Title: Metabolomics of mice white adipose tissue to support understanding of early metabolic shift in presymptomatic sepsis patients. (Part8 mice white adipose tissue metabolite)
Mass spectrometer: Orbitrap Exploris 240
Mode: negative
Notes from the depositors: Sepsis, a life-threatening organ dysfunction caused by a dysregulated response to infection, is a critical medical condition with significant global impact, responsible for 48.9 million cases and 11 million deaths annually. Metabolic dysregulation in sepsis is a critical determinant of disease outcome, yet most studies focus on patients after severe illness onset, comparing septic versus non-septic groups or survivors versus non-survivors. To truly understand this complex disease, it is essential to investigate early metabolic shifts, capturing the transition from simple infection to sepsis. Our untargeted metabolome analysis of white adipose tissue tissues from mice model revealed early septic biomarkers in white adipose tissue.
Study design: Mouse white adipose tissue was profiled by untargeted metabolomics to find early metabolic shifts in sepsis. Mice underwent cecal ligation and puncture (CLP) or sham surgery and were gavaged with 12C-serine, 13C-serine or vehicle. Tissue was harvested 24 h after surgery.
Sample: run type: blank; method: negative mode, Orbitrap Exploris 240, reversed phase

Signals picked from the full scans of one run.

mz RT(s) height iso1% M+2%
347.832 3 1.2e5 - -
123.902 3 1.4e5 - -
169.925 3 1.4e5 - -
145.931 4 2.2e6 3 -
221.947 4 1.2e6 4 -
177.957 4 5.9e5 - -
348.859 5 1.9e5 - -
146.939 5 1.8e6 - -
190.928 5 1.1e6 - -
231.932 5 5.7e5 - -
336.859 5 4.9e5 - -
304.869 5 2.2e5 - -
136.910 5 2.1e5 - -
511.793 5 1.8e5 25 -
308.864 5 1.2e5 - -
143.935 7 1.4e5 - -
98.907 7 2.7e5 - -
307.856 7 1.8e5 - -
102.949 8 5.9e5 - -
145.931 10 2.2e6 - -
132.868 10 1.8e6 - -
134.865 10 1.6e6 - -
155.874 10 7.2e5 - -
157.872 10 5.0e5 - -
232.764 10 2.7e5 - -
234.761 10 1.8e5 - -
159.869 12 1.4e5 - -
136.863 13 5.6e5 - -
230.766 13 1.4e5 - -
112.986 15 3.0e5 - -
344.866 15 1.7e5 17 34
461.795 16 1.4e5 - -
198.936 17 9.9e5 - -
154.947 17 1.8e5 - -
112.986 18 3.1e5 - -
170.941 22 3.0e5 - -
463.794 29 1.2e5 - -
68.996 30 2.0e5 - -
68.996 34 2.1e5 - -
163.941 35 2.3e5 - -
112.986 35 4.1e5 - -
233.931 38 1.5e5 - -
199.899 39 2.4e5 - -
153.913 39 2.1e5 - -
123.878 39 1.2e5 - -
161.850 42 2.0e5 - -
133.907 42 1.3e5 - -
112.986 49 4.3e5 - -
137.899 53 6.7e5 - -
112.986 54 5.2e5 - -
116.929 54 2.2e5 - -
123.902 55 1.8e5 - -
238.875 57 1.2e5 - -
112.986 58 5.2e5 - -
225.897 60 2.3e6 - -
235.926 60 2.2e6 5 1
135.902 60 2.0e6 - -
145.931 60 1.9e6 - -
207.931 60 8.5e5 - -
227.894 60 7.6e5 - -
197.902 60 6.7e5 - -
129.936 60 2.6e5 - -
179.936 60 1.7e5 - -
223.902 60 1.6e5 - -
174.956 61 6.3e6 3 1
146.961 61 1.3e6 2 -
304.914 61 7.9e5 5 3
320.886 61 3.1e5 9 27
434.872 61 2.7e5 - -
450.844 61 1.7e5 12 32
178.949 61 1.4e5 - -
170.833 62 1.6e5 - -
112.986 65 4.8e5 - -
314.736 66 1.5e5 - -
197.808 67 2.8e7 2 47
195.811 67 2.3e7 2 1
201.802 67 2.6e6 - -
160.842 67 1.6e6 2 96
193.816 67 1.4e6 - -
202.079 67 7.4e5 18 -
220.814 67 7.3e5 - -
218.817 67 6.3e5 - -
164.836 67 5.2e5 - -
179.842 67 3.6e5 - -
116.929 67 2.4e5 - -
203.799 67 2.4e5 - -
211.831 67 2.3e5 - -
222.811 67 2.1e5 - -
304.707 67 1.6e5 - -
207.837 68 6.4e6 - -
205.840 68 6.2e6 - -
161.850 68 2.4e6 2 108
209.834 68 2.2e6 - -
165.844 68 8.5e5 - -
203.844 68 3.6e5 - -
177.845 68 3.5e5 - -
273.827 68 1.5e5 - -
181.839 68 1.4e5 - -
208.837 68 1.4e5 - -
206.840 68 1.3e5 - -
